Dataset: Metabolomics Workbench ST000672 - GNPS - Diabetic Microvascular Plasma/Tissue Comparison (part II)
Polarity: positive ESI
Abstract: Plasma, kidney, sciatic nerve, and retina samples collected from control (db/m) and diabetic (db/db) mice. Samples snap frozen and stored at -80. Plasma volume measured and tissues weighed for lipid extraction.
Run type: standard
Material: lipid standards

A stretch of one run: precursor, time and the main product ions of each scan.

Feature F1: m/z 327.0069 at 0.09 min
77.0375 43
80.9710 47
98.9794 999
100.1068 37
146.9059 26
152.0564 79
153.0665 110
168.0468 32
174.9843 622
206.9641 35
206.9788 53
215.0169 108
228.0847 65
233.0267 33
250.9868 678
251.0287 34
251.0420 48
310.1677 43

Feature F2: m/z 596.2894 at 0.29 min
111.0394 32
155.0630 239
173.0722 423
199.0859 21
217.0965 530
235.1068 46
261.1210 42
309.1190 19
323.1540 38
327.1290 54
345.1387 200
371.1540 23
389.1631 382
433.1870 783
451.1982 181
543.2218 39
561.2283 999
579.2381 371

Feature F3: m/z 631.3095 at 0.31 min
155.0703 406
173.0806 430
208.1008 69
217.1070 685
261.1326 104
316.1518 75
345.1545 155
389.1785 333
424.2019 69
433.2068 552
477.2324 187
527.7553 68
549.7703 65
561.2546 87
605.2808 180
613.7928 101
622.7988 115
631.3116 999

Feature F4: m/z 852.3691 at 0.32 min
155.0702 569
173.0800 381
217.1066 677
261.1329 278
389.1806 441
424.2003 106
433.2078 999
434.2099 309
477.2352 324
605.2802 205
649.3071 514
650.3088 232
693.3330 296
694.3380 174
821.3835 141
834.9266 209
835.3563 167
843.9031 312

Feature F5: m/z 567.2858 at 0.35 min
111.0433 50
155.0701 254
173.0801 235
208.1005 45
217.1068 420
261.1341 70
316.1529 48
345.1552 59
389.1807 137
424.2001 50
433.2057 385
477.2320 144
494.7509 40
532.2514 41
549.7687 125
550.2664 36
558.7749 128
567.2869 999

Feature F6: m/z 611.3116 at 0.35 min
111.0455 28
155.0695 212
173.0813 152
217.1071 295
261.1327 88
316.1520 32
323.1674 24
389.1812 84
424.1993 29
433.2062 378
434.2153 25
477.2355 118
532.2485 29
549.7720 27
602.7997 124
603.3009 33
605.2799 57
611.3118 999

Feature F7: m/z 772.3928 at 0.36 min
155.0698 54
173.0806 32
217.1071 90
261.1344 46
323.1687 34
345.1546 10
389.1796 35
433.2057 355
477.2326 77
521.2562 17
539.2678 33
605.2791 40
649.3057 360
693.3333 106
737.3571 17
737.3852 12
755.3611 244
772.3950 999

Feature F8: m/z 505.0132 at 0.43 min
151.1241 16
172.9745 6
187.0997 104
285.0782 29
395.0446 145
505.0151 999

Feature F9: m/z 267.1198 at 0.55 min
55.0235 59
69.0327 128
69.0386 66
77.0372 46
81.0352 71
83.0577 72
85.0345 158
91.0535 75
93.0749 153
98.9862 118
119.0495 115
121.0651 999
129.0519 90
129.0634 150
147.0677 128
155.0625 66
184.1843 210
239.1958 326

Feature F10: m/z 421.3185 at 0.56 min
153.0793 16
208.1408 11
209.1321 21
256.9980 64
257.0342 12
275.1794 31
287.1526 38
293.1890 24
301.0012 22
302.1903 72
326.0409 27
338.9553 28
361.0362 19
376.2586 999
403.1886 10
404.2280 28
421.3188 424

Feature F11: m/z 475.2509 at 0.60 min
59.0633 137
60.0649 39
83.0864 30
88.0774 102
88.1133 660
89.0804 45
89.1169 151
100.1139 195
119.0843 71
120.0856 39
256.9707 73
376.2581 999
376.2899 129
379.0812 28
387.1881 38
388.1983 28
414.9540 29
416.2144 104

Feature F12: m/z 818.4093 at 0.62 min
105.0681 14
107.0892 12
111.0488 11
119.0850 109
127.0399 11
135.0789 36
267.1243 35
269.2842 16
281.1341 33
281.1476 24
295.1171 47
387.1814 342
404.2034 165
415.2122 999
432.2373 563
433.2149 31
818.4013 388

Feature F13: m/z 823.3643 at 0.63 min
393.1886 12
409.1629 246
437.1936 999
823.3676 329

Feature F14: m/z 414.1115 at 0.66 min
88.1136 181
98.9858 261
208.9528 229
210.9492 186
318.9221 145
320.9190 650
396.9268 999
414.1108 47

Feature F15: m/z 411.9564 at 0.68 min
75.0011 20
80.9764 17
98.9852 388
100.1148 15
137.0005 22
172.9751 30
208.9530 432
284.9668 25
318.9212 941
394.9305 999
394.9677 12

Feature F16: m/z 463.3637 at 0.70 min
59.0634 31
88.1129 177
100.1153 11
120.0866 24
135.0790 13
342.0233 31
376.2573 21
402.9211 6
402.9427 25
418.2194 11
430.0934 29
446.1314 23
446.2298 23
463.3654 999

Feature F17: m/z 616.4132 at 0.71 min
59.0477 60
59.0570 189
117.0897 364
175.1232 68
175.1354 103
202.2163 866
233.1723 39
291.0295 132
291.2265 397
572.8381 186
599.0842 126
599.4399 999

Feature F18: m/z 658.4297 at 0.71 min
244.2268 999
510.8573 45
598.8908 122
614.8883 33
658.4304 224

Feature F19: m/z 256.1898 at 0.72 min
59.0551 44
77.0412 34
89.0608 29
105.0362 234
113.9520 142
113.9883 25
116.0387 66
123.0430 51
127.0849 48
133.0859 151
154.9784 305
163.0744 378
215.0389 34
238.1918 47
239.1197 126
239.1443 483
239.1733 107
256.1909 999

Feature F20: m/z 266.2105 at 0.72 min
126.0510 57
152.0586 9
180.1137 19
183.1438 88
206.1380 10
224.1359 141
231.1360 11
249.1978 11
266.2073 999

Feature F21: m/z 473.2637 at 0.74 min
59.0635 158
473.2658 999

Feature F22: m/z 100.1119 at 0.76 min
53.0430 35
55.0579 999
58.0731 13
81.0665 13
83.0887 862
100.1150 881

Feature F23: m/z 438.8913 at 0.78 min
98.9856 52
104.9933 27
178.9904 12
196.9541 18
210.9438 43
210.9526 32
212.9498 110
214.9597 93
216.9519 51
239.1547 7
248.9596 21
252.9754 21
254.9694 14
324.9280 95
326.9286 172
328.9215 62
378.9716 26
438.8930 999

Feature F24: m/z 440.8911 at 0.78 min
198.9523 36
212.9435 28
216.9527 85
216.9700 42
218.9607 14
326.9036 12
328.9328 226
330.9376 64
440.8942 999

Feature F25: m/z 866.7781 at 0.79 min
214.9606 33
324.9286 52
324.9565 11
326.9321 75
434.8983 414
435.9143 15
436.8987 999
437.1941 70
437.9165 12
438.8931 413
452.9081 14
866.7782 895

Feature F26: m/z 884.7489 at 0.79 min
432.8882 32
433.8751 15
433.8962 14
434.8781 12
435.8817 21
436.8811 15
450.8754 191
451.8734 10
452.8699 949
454.6956 13
454.8662 999
456.8669 174
884.7513 387

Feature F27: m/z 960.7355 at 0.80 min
210.9241 21
264.8672 19
266.8642 38
356.8666 37
358.8687 65
360.8604 17
526.8557 123
528.8568 438
530.8546 436
530.8979 24
532.8502 116
532.8790 20
788.7192 18
788.7509 24
790.7416 34
900.7120 30
916.7190 26
960.7307 999

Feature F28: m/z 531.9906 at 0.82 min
55.0581 21
83.0879 99
100.1135 999
102.0937 18
102.1299 281
358.8575 11
497.3651 19
531.9926 733

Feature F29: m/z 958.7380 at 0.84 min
210.9271 16
264.8669 35
266.8683 13
320.8947 13
356.8672 39
358.8675 36
526.8572 250
528.8566 600
530.8516 313
533.2814 13
694.7347 21
786.7570 36
788.7432 56
898.6879 16
914.7165 27
914.7668 14
941.4676 24
958.7370 999

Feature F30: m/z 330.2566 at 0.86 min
91.0560 240
98.9847 28
100.0769 62
149.0239 409
162.0669 16
205.0850 120
209.9672 6
239.0696 18
254.2492 307
271.9458 14
272.2599 26
277.2128 7
295.2353 17
312.2894 44
313.1458 287
313.1754 13
313.2418 8
330.2564 999

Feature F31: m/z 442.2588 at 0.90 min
55.0526 22
88.1152 38
100.1133 314
116.1091 32
325.9229 90
381.9719 39
381.9904 196
382.0177 98
400.9610 999

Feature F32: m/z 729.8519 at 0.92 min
137.0008 13
172.9765 157
174.9724 24
282.9433 122
284.9429 63
392.9174 83
394.9128 112
602.8597 20
712.8270 999
729.8513 198

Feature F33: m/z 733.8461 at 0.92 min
136.9998 15
172.9768 100
174.9736 49
282.9458 28
284.9438 88
286.9429 37
320.9209 11
394.9121 66
396.9089 101
398.9063 24
606.8466 16
716.8215 999
733.8354 265

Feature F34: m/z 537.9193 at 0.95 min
75.0000 15
93.0108 29
98.9849 41
110.9768 10
167.0008 22
202.9767 31
208.9517 135
318.9229 270
410.9237 37
520.8936 999
537.9221 87

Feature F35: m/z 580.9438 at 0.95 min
59.0625 706
435.2722 48
458.8187 110
460.9465 49
461.1829 25
520.8830 52
580.9417 999

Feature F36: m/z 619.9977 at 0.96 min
81.0680 19
83.0859 25
88.1138 10
100.1119 840
177.1142 19
230.2514 60
265.1621 12
277.2265 18
491.2865 48
510.1811 16
603.3947 53
603.4202 190
620.0001 999

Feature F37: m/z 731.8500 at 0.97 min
137.0005 12
172.9763 111
174.9729 36
282.9473 70
284.9431 78
286.9403 11
320.9224 10
392.9138 32
394.9100 117
396.9091 68
604.8617 15
714.8244 999
731.8502 183

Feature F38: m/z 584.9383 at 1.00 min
59.0623 233
272.2584 999
273.2617 557
524.8801 28
584.9379 548

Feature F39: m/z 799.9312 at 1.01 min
88.0783 18
88.1139 243
272.2600 654
273.2627 93
274.2614 46
799.9312 999

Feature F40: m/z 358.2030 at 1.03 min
88.1105 25
91.0485 10
91.0582 44
98.9786 51
149.0190 79
152.0631 56
167.0872 28
183.0772 58
205.0869 54
229.0363 57
247.0438 34
256.9588 447
273.2667 53
298.1655 28
300.2878 18
313.1447 180
341.0929 999
358.2030 396

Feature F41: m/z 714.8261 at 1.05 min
136.9994 57
155.0663 6
172.9733 260
174.9717 93
175.0004 7
282.9475 188
284.9421 174
286.9404 8
392.9114 30
392.9497 30
394.8981 45
394.9204 249
396.9035 90
396.9281 20
714.8257 999

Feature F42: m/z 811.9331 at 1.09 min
100.1129 166
284.9407 14
701.8620 45
777.3394 48
811.9344 999

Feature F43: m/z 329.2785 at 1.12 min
59.0608 25
80.9765 70
98.9849 932
100.1144 10
102.1279 33
107.9692 20
165.0416 25
174.9918 295
176.9910 273
209.0470 14
240.2176 15
250.9983 241
252.9991 395
268.3078 16
284.2157 82
284.2300 92
312.1777 51
329.2827 999

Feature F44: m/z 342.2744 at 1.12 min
59.0630 911
83.0863 12
88.1137 71
180.9827 47
239.2285 13
239.2438 13
240.9864 40
256.9994 14
282.0598 14
300.1927 11
301.0768 11
301.1431 396
324.2899 31
325.1878 16
325.2265 12
325.2698 12
325.3169 47
342.2759 999

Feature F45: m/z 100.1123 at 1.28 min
53.0431 42
55.0576 999
83.0876 752
100.1143 886

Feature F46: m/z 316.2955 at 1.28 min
59.0631 999
88.1141 52
89.1233 18
100.0783 30
100.1143 19
102.1249 23
116.0697 25
141.1245 18
230.2518 20
240.2376 18
245.2342 18
256.9685 53
258.2380 137
263.2351 18
281.2527 45
299.2748 33
299.2944 26
316.2929 712

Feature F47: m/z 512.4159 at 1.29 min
59.0656 11
89.0574 21
89.0630 7
133.0825 39
133.0924 26
221.1511 44
271.2691 12
327.1995 338
327.2280 27
327.2916 230
348.1465 28
381.1862 44
477.2330 33
495.3860 133
512.4106 999

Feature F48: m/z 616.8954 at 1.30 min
93.0086 90
93.0123 30
202.9746 66
204.9722 22
208.9550 90
255.2790 74
259.0021 75
320.9084 83
320.9228 83
616.8972 999

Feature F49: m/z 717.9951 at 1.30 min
100.1128 126
100.1223 22
102.1262 67
700.8380 262
718.0049 999

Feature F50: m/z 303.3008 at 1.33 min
57.0770 19
58.0709 11
72.0481 38
88.1149 13
130.0804 13
138.9727 27
199.0267 12
230.2491 200
240.2324 999
243.0278 22
258.2432 511
268.2268 91
286.2353 354
303.3022 94

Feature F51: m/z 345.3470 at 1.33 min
59.0625 44
88.0814 72
88.1137 999
165.0050 23
175.9960 21
181.0161 53
225.0053 48
230.2457 22
240.2404 17
241.0685 22
251.0425 40
251.9984 17
327.0747 16
328.0071 49
328.0818 352
328.2421 83
328.2835 39
345.3512 248

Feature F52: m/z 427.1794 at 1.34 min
59.0637 290
88.1117 96
262.9791 124
289.9049 58
366.9955 130
408.8339 137
427.1826 999

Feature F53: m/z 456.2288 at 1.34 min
88.0768 14
88.1133 999
98.9870 39
208.9520 19
208.9612 13
210.9490 13
320.9021 16
320.9235 53
414.9610 36
438.9698 123
456.2281 660

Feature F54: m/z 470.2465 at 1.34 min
88.1087 18
102.1275 904
410.1306 51
470.2429 999

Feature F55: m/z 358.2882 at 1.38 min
88.1139 22
98.9768 52
100.0766 56
100.1144 36
101.1174 39
152.0623 34
165.0661 29
196.9184 36
228.0885 34
229.0396 22
247.0518 43
256.9677 335
282.2803 285
305.0820 23
309.2095 26
340.3228 36
341.0962 799
358.2886 999

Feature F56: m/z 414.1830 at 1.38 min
60.0841 37
88.1135 999
102.1270 95
102.1374 36
107.0733 25
230.9253 18
271.1654 39
317.3040 43
327.0805 227
327.1020 65
334.3272 66
353.9325 68
353.9527 90
354.1421 90
369.1188 172
369.1385 69
397.2996 72
414.1788 771

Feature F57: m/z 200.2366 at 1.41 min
54.9883 74
56.9658 13
57.0733 15
71.9549 43
98.9754 999
140.0012 207
158.9958 38
159.0318 129
183.0948 20
200.2375 649

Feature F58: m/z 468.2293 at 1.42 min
83.0877 24
88.1134 25
100.1131 532
133.0858 76
177.1086 35
241.8878 123
283.1793 488
285.9676 112
345.9314 74
433.2002 27
451.3471 28
451.3727 56
468.2324 999

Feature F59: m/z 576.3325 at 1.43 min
88.1128 278
89.0606 13
233.1884 13
277.2258 14
456.1139 18
479.3860 112
479.4049 20
496.4108 118
496.4376 12
514.8286 19
516.0399 19
559.3817 51
559.3937 10
576.3337 999

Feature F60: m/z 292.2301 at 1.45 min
100.1147 358
125.0721 200
149.0765 131
171.9947 94
209.1764 311
231.9174 109
232.0507 655
240.2367 999
274.2142 237

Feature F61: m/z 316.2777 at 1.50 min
58.0671 32
58.0741 9
88.0771 17
88.1156 77
102.0917 25
103.1343 6
145.0931 7
149.0935 8
240.2652 104
240.2776 94
255.9650 49
256.2168 74
256.9590 89
257.2390 59
271.2505 10
281.2517 21
283.0559 41
316.2765 999

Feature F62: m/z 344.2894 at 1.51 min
59.0630 169
88.1119 26
98.9852 171
119.0807 36
133.0871 39
152.0615 46
153.0688 26
174.9924 126
215.0250 51
229.1068 25
240.2327 29
250.9993 126
251.0402 34
327.0090 364
327.0788 999
327.1894 82
327.2240 21
327.2909 26

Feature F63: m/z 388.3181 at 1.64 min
59.0625 135
88.1123 99
111.0477 43
129.0547 165
133.0844 58
241.1800 37
269.2539 32
283.2888 35
286.9136 35
300.2875 442
301.2951 999
330.3208 91
330.3506 58
353.2623 39
355.0674 32
371.2332 179
371.3166 286
388.3210 255

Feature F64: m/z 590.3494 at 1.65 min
88.1135 299
283.1783 23
291.2366 7
313.1233 7
400.9712 34
417.0180 9
424.2243 12
427.2995 21
477.0551 19
493.4086 116
510.4420 174
529.3781 10
530.0278 10
530.1884 59
550.4120 10
555.3619 7
573.3961 13
590.3483 999

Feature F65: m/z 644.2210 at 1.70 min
133.0853 11
177.1130 8
282.2786 119
283.1837 7
459.2822 53
532.2570 36
584.1942 10
627.4611 10
644.2213 999

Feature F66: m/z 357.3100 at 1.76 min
59.0630 34
88.1120 21
237.0158 135
252.9415 52
312.2591 262
357.3124 999

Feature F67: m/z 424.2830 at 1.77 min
71.0858 61
88.1120 45
89.0620 149
133.0867 276
149.0253 148
155.0130 485
177.1109 113
213.2183 71
239.1482 857
259.9781 156
325.2889 175
407.2524 999
407.3374 936
407.3537 789

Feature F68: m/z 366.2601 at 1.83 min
88.1132 456
133.0780 24
201.0460 54
219.0626 10
223.1088 31
243.9983 32
279.0941 999
306.1548 12
306.1733 24
324.2157 94
349.2930 25

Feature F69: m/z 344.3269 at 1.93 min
59.0628 847
88.1123 55
98.9848 163
152.0601 34
153.0703 21
174.9919 104
215.0250 52
228.0959 18
233.0324 30
250.9980 131
251.0472 29
270.3159 19
286.2721 63
302.2308 16
327.0080 327
327.0785 999
327.2019 83
344.3264 685

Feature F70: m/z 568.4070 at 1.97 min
104.1076 27
184.0735 128
492.3459 74
510.3559 999
568.4084 127

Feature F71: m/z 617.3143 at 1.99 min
104.1083 32
146.9818 14
327.2915 20
429.2453 10
451.2152 13
473.2656 352
497.1895 12
514.1935 13
518.2777 15
532.3375 999
555.7951 12
587.2853 16
617.3160 754

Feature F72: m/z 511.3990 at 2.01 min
86.0978 43
104.1078 218
105.1110 64
125.0004 70
166.0632 22
184.0738 999
185.0769 318
258.1108 23
327.2896 18
328.2932 69
434.2782 28
493.3491 570
509.7330 43

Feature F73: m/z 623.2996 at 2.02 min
104.1080 96
177.9204 11
251.9595 9
297.0163 18
400.1534 9
430.1720 30
433.2714 10
448.1764 40
460.1882 12
485.3824 10
492.3449 149
504.2048 58
507.2498 216
510.3638 24
563.2751 294
564.2480 9
605.3038 17
623.2999 999

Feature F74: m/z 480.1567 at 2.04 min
149.0445 105
167.0549 30
191.0037 36
207.0312 387
223.0639 687
225.0450 68
265.0180 56
266.9972 75
281.0512 999
297.0840 364
341.0143 45
355.0692 267
371.0991 425
429.0871 84
445.0898 34
445.1219 193
463.1344 377
480.1594 120
